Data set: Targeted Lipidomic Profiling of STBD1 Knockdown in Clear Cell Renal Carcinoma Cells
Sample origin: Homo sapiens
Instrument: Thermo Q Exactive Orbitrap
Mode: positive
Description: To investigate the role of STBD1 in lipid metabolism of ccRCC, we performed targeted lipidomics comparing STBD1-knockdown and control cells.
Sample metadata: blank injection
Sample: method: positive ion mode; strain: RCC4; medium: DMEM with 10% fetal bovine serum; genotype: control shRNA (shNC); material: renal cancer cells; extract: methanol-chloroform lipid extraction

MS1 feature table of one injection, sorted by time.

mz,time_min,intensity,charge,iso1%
918.6945,11.48,5.1e4,1,52
900.4856,11.48,4.3e4,-,-
916.6787,11.48,3.4e4,-,-
536.4438,11.48,3.2e4,-,-
774.5403,11.51,5.4e5,1,43
808.6216,11.51,2.6e5,1,49
593.4553,11.51,1.7e5,-,-
842.5270,11.51,1.6e5,1,58
589.5560,11.51,1.1e5,1,41
369.3517,11.51,9.1e4,-,-
480.3091,11.51,8.1e4,1,29
407.3330,11.51,7.6e4,-,-
801.6879,11.51,7.0e4,-,-
910.5137,11.51,6.8e4,1,69
831.6952,11.51,6.3e4,-,-
462.2982,11.51,5.8e4,-,-
836.5097,11.51,4.3e4,-,-
549.4860,11.51,4.3e4,-,-
681.6881,11.51,4.2e4,1,49
392.2903,11.51,3.6e4,-,-
854.5786,11.51,3.3e4,-,-
1142.6461,11.51,3.1e4,-,-
859.5168,11.51,2.4e4,-,-
859.8099,11.51,2.4e4,1,75
208.1333,11.51,2.4e4,-,-
946.7199,11.54,6.0e5,1,55
677.5703,11.54,2.8e5,1,49
928.7091,11.54,1.2e5,1,59
780.5908,11.54,7.8e4,1,53
978.5012,11.54,3.6e4,-,-
719.5587,11.56,1.5e5,1,67
625.5172,11.56,1.2e5,-,-
714.6043,11.56,7.1e4,-,-
644.5962,11.56,5.9e4,-,-
823.6379,11.56,3.4e4,-,-
651.5328,11.59,4.0e5,1,42
607.4706,11.59,3.6e5,1,45
706.5752,11.59,3.5e5,1,46
800.6530,11.59,2.6e5,1,49
659.4842,11.59,2.2e5,1,45
1158.7857,11.59,2.0e5,1,57
1136.8056,11.59,1.9e5,1,70
551.5041,11.59,1.6e5,1,33
629.5509,11.59,9.9e4,-,-
563.6246,11.59,7.6e4,-,-
649.4551,11.59,7.3e4,-,-
650.6447,11.59,6.7e4,-,-
653.4668,11.59,6.4e4,1,35
283.1905,11.59,5.1e4,-,-
721.4544,11.59,4.9e4,-,-
644.4951,11.59,2.9e4,-,-
779.5757,11.59,2.4e4,-,-
872.6390,11.62,1.4e5,1,56
728.5575,11.62,1.2e5,1,34
586.5413,11.62,9.3e4,-,-
971.6419,11.62,4.3e4,-,-
535.9426,11.62,3.9e4,-,-
575.5021,11.62,3.9e4,-,-
540.5356,11.62,3.8e4,-,-
314.2771,11.62,3.6e4,-,-
961.6138,11.62,3.4e4,-,-
576.4187,11.62,3.0e4,-,-
920.6428,11.62,2.7e4,-,-
372.3474,11.62,2.4e4,-,-
562.4025,11.62,2.3e4,-,-
408.4133,11.62,2.3e4,-,-
1186.0200,11.64,2.8e5,1,82
406.3295,11.64,2.7e5,-,-
903.6552,11.64,1.4e5,1,52
868.6052,11.64,1.2e5,1,51
758.6052,11.64,8.8e4,-,-
1132.7702,11.64,8.5e4,-,-
894.6242,11.64,7.7e4,1,50
893.6265,11.64,6.5e4,-,-
1110.7882,11.64,6.5e4,-,-
246.2428,11.64,4.1e4,-,-
633.4862,11.67,5.3e5,1,45
846.6230,11.67,3.8e5,1,54
662.5726,11.67,2.6e5,1,44
651.5544,11.67,1.9e5,1,48
685.4998,11.67,1.3e5,1,55
591.5717,11.67,8.4e4,-,-
675.4713,11.67,5.6e4,1,55
912.5293,11.67,3.6e4,-,-
430.4086,11.67,3.3e4,-,-
304.3000,11.67,2.7e4,-,-
261.2213,11.67,2.3e4,-,-
754.5724,11.69,4.2e5,1,40
809.6523,11.69,3.3e5,1,38
693.5428,11.69,2.8e5,1,53
1212.0362,11.69,2.7e5,1,76
693.5661,11.69,2.3e5,1,44
972.7357,11.69,1.9e5,-,-
612.5570,11.69,1.8e5,1,33
683.5019,11.69,1.8e5,-,-
776.5549,11.69,1.7e5,1,50
812.6170,11.69,1.6e5,1,43
688.5861,11.69,1.1e5,-,-
716.7339,11.69,8.1e4,-,-
395.9072,11.69,6.1e4,-,-
577.5204,11.69,6.0e4,1,40
844.5419,11.69,5.9e4,1,37
877.6399,11.69,5.5e4,1,50
679.4836,11.69,4.8e4,-,-
661.6140,11.69,4.2e4,-,-
474.2858,11.69,3.9e4,-,-
786.6376,11.69,3.6e4,-,-
880.6021,11.69,3.4e4,1,56
225.1849,11.69,2.6e4,-,-
916.6040,11.69,2.4e4,-,-
739.7170,11.72,3.5e5,1,47
838.6307,11.72,2.8e5,1,64
625.6418,11.72,2.1e5,-,-
339.2896,11.72,1.3e5,1,31
1239.0540,11.72,7.5e4,-,-
890.5865,11.72,5.8e4,-,-
717.7872,11.72,5.2e4,-,-
337.8499,11.72,4.6e4,-,-
603.5360,11.72,3.4e4,-,-
663.6765,11.72,3.4e4,1,67
318.3005,11.72,2.7e4,-,-
513.4201,11.72,2.6e4,-,-
659.5020,11.75,3.8e5,1,42
638.5731,11.75,1.8e5,1,47
906.6189,11.75,6.8e4,1,48
711.5163,11.75,5.1e4,-,-
1456.4433,11.75,4.9e4,1,87
1264.0643,11.75,2.7e4,-,-
422.3033,11.75,2.6e4,-,-
420.8853,11.75,2.5e4,-,-
502.3744,11.75,2.3e4,-,-
820.6635,11.78,1.9e5,1,57
864.6465,11.78,1.3e5,1,56
798.6820,11.78,7.7e4,1,39
892.6799,11.78,6.0e4,1,55
552.5723,11.78,3.7e4,-,-
932.6349,11.78,3.6e4,1,50
389.4096,11.78,3.0e4,-,-
550.6296,11.80,3.2e5,1,40
771.6391,11.80,5.6e4,-,-
601.5184,11.80,5.0e4,-,-
794.6449,11.80,4.0e4,-,-
974.7519,11.86,4.0e5,1,60
996.7337,11.86,3.8e5,1,60
637.6618,11.86,1.5e5,1,43
650.6451,11.86,1.2e5,-,-
704.6171,11.86,4.7e4,-,-
494.5303,11.86,2.5e4,-,-
642.5805,11.88,5.9e5,1,46
651.5545,11.88,2.2e5,1,43
602.5880,11.88,1.9e5,-,-
620.5986,11.88,1.8e5,1,42
698.2560,11.88,6.7e4,-,-
699.2564,11.88,5.0e4,-,-
634.6143,11.88,4.7e4,-,-
763.6420,11.88,2.5e4,-,-
576.5721,11.91,3.5e5,1,47
594.5827,11.91,3.2e5,1,43
948.7357,11.91,2.5e5,1,61
900.6519,11.91,2.0e5,1,61
970.7178,11.91,1.8e5,1,63
748.5857,11.91,8.3e4,1,53
578.5878,11.91,8.1e4,-,-
624.6298,11.91,7.4e4,-,-
632.5383,11.91,4.4e4,-,-
732.5537,11.91,3.0e4,-,-
826.6678,11.91,2.9e4,-,-
841.6418,11.91,2.6e4,-,-
255.1590,11.91,2.3e4,-,-
630.6190,11.94,5.3e5,1,45
648.6294,11.94,3.5e5,1,40
1642.3398,11.94,2.6e5,1,107
868.6805,11.94,1.4e5,1,52
890.6241,11.94,1.3e5,1,57
473.2654,11.94,6.6e4,1,26
388.9080,11.94,4.5e4,-,-
243.1590,11.94,3.1e4,-,-
890.6619,11.94,2.6e4,-,-
241.1434,11.94,2.3e4,-,-
356.2794,11.94,2.3e4,-,-
677.5698,11.97,2.8e5,1,42
466.4988,11.97,1.0e5,-,-
776.8090,11.97,5.1e4,1,59
762.6378,11.97,5.1e4,-,-
215.1279,11.97,3.7e4,-,-
788.6535,11.97,3.5e4,-,-
352.2463,11.97,2.6e4,-,-
886.5539,11.97,2.5e4,-,-
774.6015,11.99,5.8e5,1,50
800.6179,11.99,4.5e5,1,43
822.6273,11.99,3.3e5,1,48
604.6035,11.99,2.9e5,1,41
622.6136,11.99,2.0e5,-,-
796.5833,11.99,1.4e5,1,49
874.6360,11.99,1.3e5,-,-
744.5911,11.99,8.0e4,1,63
864.6067,11.99,7.1e4,1,48
690.6517,11.99,6.9e4,1,47
633.5820,11.99,2.9e4,-,-
659.5982,11.99,2.4e4,-,-
646.6141,12.02,5.9e5,1,48
628.6036,12.02,5.3e5,1,47
669.6657,12.02,2.9e5,1,46
684.5698,12.02,9.4e4,1,42
818.5643,12.02,7.4e4,1,60
844.5808,12.02,6.0e4,1,49
747.7345,12.02,4.3e4,-,-
912.5687,12.02,2.5e4,-,-
837.6829,12.05,3.5e5,1,57
687.6575,12.05,1.0e5,-,-
858.6807,12.05,7.2e4,1,45
905.6711,12.05,6.3e4,1,52
610.6140,12.05,3.4e4,-,-
642.5807,12.07,5.9e5,1,43
602.5884,12.07,1.9e5,1,51
620.5989,12.07,1.8e5,1,47
960.7366,12.07,1.1e5,-,-
982.7181,12.07,1.0e5,1,53
822.5982,12.07,6.2e4,1,59
808.6226,12.07,4.5e4,-,-
779.5122,12.10,1.9e5,1,59
826.6327,12.10,4.8e4,1,62
812.6695,12.10,2.9e4,-,-
789.6866,12.13,2.5e5,1,49
675.5341,12.13,5.1e4,1,47
537.6092,12.13,4.7e4,1,49
691.5079,12.13,3.1e4,-,-
703.7200,12.13,2.4e4,-,-
605.5130,12.16,1.1e5,-,-
827.7036,12.16,4.2e4,1,56
563.6252,12.16,3.6e4,-,-
701.4109,12.16,2.2e4,-,-
669.5445,12.18,3.2e5,1,45
685.5184,12.18,8.8e4,1,46
664.5892,12.18,7.6e4,-,-
651.6777,12.18,3.6e4,-,-
894.6961,12.18,3.4e4,-,-
453.1683,12.18,3.2e4,-,-
631.5288,12.21,1.6e5,1,41
647.5028,12.21,3.9e4,1,37
1199.8150,12.21,3.2e4,-,-
649.6986,12.24,6.5e4,-,-
1162.8200,12.24,2.8e4,-,-
801.6874,12.27,1.4e5,1,50
657.5444,12.27,7.0e4,1,45
690.6378,12.27,5.8e4,-,-
876.6870,12.27,2.4e4,-,-
650.6454,12.30,4.2e5,1,51
618.5807,12.30,2.5e5,1,35
668.6562,12.30,2.2e5,1,46
596.5986,12.30,2.2e5,1,39
850.6543,12.30,2.0e5,-,-
644.5964,12.30,1.7e5,1,50
622.6146,12.30,1.3e5,1,45
902.6676,12.30,7.6e4,1,55
1226.7733,12.30,6.3e4,-,-
1216.7450,12.30,5.6e4,-,-
731.7146,12.30,2.2e4,-,-
632.6349,12.32,1.6e5,-,-
677.5483,12.32,1.5e5,1,49
1118.7947,12.32,1.4e5,-,-
508.5460,12.32,1.0e5,-,-
593.5987,12.32,1.0e5,-,-
683.6821,12.32,8.2e4,-,-
800.6541,12.32,7.9e4,-,-
852.6531,12.32,5.2e4,-,-
615.5806,12.32,5.1e4,-,-
856.6801,12.32,4.9e4,1,55
655.5667,12.32,4.3e4,-,-
830.6659,12.32,3.5e4,1,53
693.5233,12.32,3.4e4,1,57
894.6392,12.32,2.6e4,-,-
808.5853,12.32,2.3e4,-,-
624.6296,12.35,3.1e5,1,39
824.6390,12.35,1.1e5,-,-
670.6116,12.38,1.4e5,1,35
648.6297,12.38,1.2e5,1,48
688.6215,12.38,1.1e5,-,-
876.6500,12.38,6.4e4,-,-
866.6243,12.38,4.7e4,-,-
666.6394,12.38,4.0e4,-,-
873.2684,12.41,3.1e5,1,78
634.6144,12.41,1.9e5,1,42
831.2447,12.41,8.4e4,-,-
833.3242,12.41,7.7e4,-,-
635.6813,12.41,6.1e4,-,-
718.6323,12.41,4.3e4,-,-
385.2944,12.41,3.3e4,-,-
901.6699,12.41,3.3e4,-,-
217.1049,12.41,2.4e4,-,-
297.2063,12.41,2.3e4,-,-
656.5960,12.43,4.8e5,1,49
846.6785,12.43,3.1e5,1,54
616.6035,12.43,1.9e5,1,43
824.6995,12.43,8.1e4,-,-
806.6881,12.43,4.0e4,-,-
779.5110,12.46,1.1e5,1,52
695.5613,12.46,7.3e4,1,49
422.3035,12.46,2.4e4,-,-
630.5807,12.49,1.3e5,1,40
669.5443,12.49,9.2e4,-,-
590.5883,12.49,5.2e4,-,-
608.5988,12.49,4.0e4,-,-
798.6833,12.52,3.6e5,1,54
852.6906,12.52,1.9e5,1,55
780.6721,12.52,1.5e5,1,54
830.7097,12.52,1.4e5,1,43
1000.7687,12.52,7.7e4,1,74
1022.7499,12.52,5.9e4,1,69
679.5863,12.55,6.0e5,1,42
758.6069,12.55,3.3e5,1,45
780.5896,12.55,9.6e4,1,42
802.5712,12.55,6.3e4,1,53
639.5929,12.55,5.9e4,-,-
682.6135,12.55,4.0e4,-,-
870.5596,12.55,2.4e4,-,-
802.6687,12.57,2.3e5,1,52
776.6535,12.57,1.3e5,1,50
721.5720,12.57,1.2e5,1,46
824.6500,12.57,3.8e4,1,55
737.5486,12.57,3.4e4,-,-
716.6197,12.57,3.4e4,-,-
798.6366,12.57,2.8e4,-,-
956.7410,12.60,4.2e5,1,61
632.6349,12.60,2.8e5,1,48
1064.7213,12.60,1.7e5,1,64
650.6454,12.60,1.4e5,1,43
508.5460,12.60,1.4e5,1,32
1054.6920,12.60,1.2e5,1,62
918.6945,12.60,2.7e4,-,-
663.7131,12.63,1.7e5,1,46
656.5962,12.63,1.6e5,-,-
705.6022,12.63,5.1e4,-,-
537.5233,12.63,4.6e4,-,-
603.5330,12.66,3.5e5,1,47
720.7347,12.66,1.6e5,-,-
1174.0563,12.66,1.5e5,1,71
621.6654,12.66,2.5e4,-,-
280.8904,12.66,2.4e4,-,-
687.5147,12.68,3.9e5,1,49
579.5359,12.68,3.1e5,1,42
679.5625,12.68,1.8e5,1,57
677.4860,12.68,1.6e5,1,35
619.6121,12.68,1.5e5,-,-
1138.8195,12.68,1.4e5,1,69
1160.8023,12.68,1.3e5,1,52
1200.0716,12.68,8.1e4,1,93
653.5486,12.68,8.0e4,-,-
646.6114,12.68,7.8e4,-,-
680.4824,12.68,6.9e4,-,-
755.5025,12.68,6.6e4,-,-
619.4752,12.68,6.5e4,-,-
749.4858,12.68,6.3e4,-,-
652.6598,12.68,4.7e4,-,-
576.4179,12.68,4.6e4,-,-
745.4744,12.68,4.4e4,-,-
356.9094,12.68,4.0e4,-,-
871.8828,12.68,3.4e4,-,-
385.3502,12.68,2.6e4,-,-
492.8849,12.68,2.5e4,-,-
488.8731,12.68,2.5e4,-,-
280.2636,12.68,2.4e4,-,-
422.8822,12.68,2.4e4,-,-
325.2737,12.68,2.3e4,-,-
946.7263,12.68,2.2e4,-,-
257.1747,12.68,2.2e4,-,-
635.5018,12.71,5.6e5,1,39
874.6543,12.71,3.0e5,1,55
288.9221,12.71,2.3e5,-,-
760.6218,12.71,2.2e5,1,48
226.9515,12.71,2.2e5,-,-
614.5729,12.71,1.5e5,1,47
341.3051,12.71,1.4e5,-,-
896.6371,12.71,1.2e5,1,51
430.9142,12.71,7.4e4,-,-
750.4070,12.71,7.4e4,1,45
681.4999,12.71,7.0e4,-,-
828.6849,12.71,6.7e4,1,47
784.6212,12.71,6.5e4,1,55
704.5063,12.71,6.4e4,-,-
488.3010,12.71,4.4e4,-,-
436.4448,12.71,3.4e4,2,69
208.1332,12.71,3.1e4,-,-
708.5131,12.71,2.9e4,-,-
410.8564,12.71,2.9e4,-,-
734.6060,12.71,2.7e4,-,-
253.1798,12.71,2.5e4,-,-
243.9417,12.71,2.4e4,-,-
689.6451,12.71,2.3e4,-,-
1242.0828,12.74,1.7e5,1,84
647.4027,12.74,1.1e5,-,-
841.7165,12.74,1.1e5,1,41
892.4112,12.74,8.4e4,1,52
782.6024,12.74,6.8e4,1,40
352.8977,12.74,6.7e4,-,-
629.5482,12.74,6.2e4,1,33
933.4377,12.74,5.4e4,-,-
220.9346,12.74,5.4e4,-,-
646.4588,12.74,4.5e4,-,-
218.9197,12.74,3.8e4,-,-
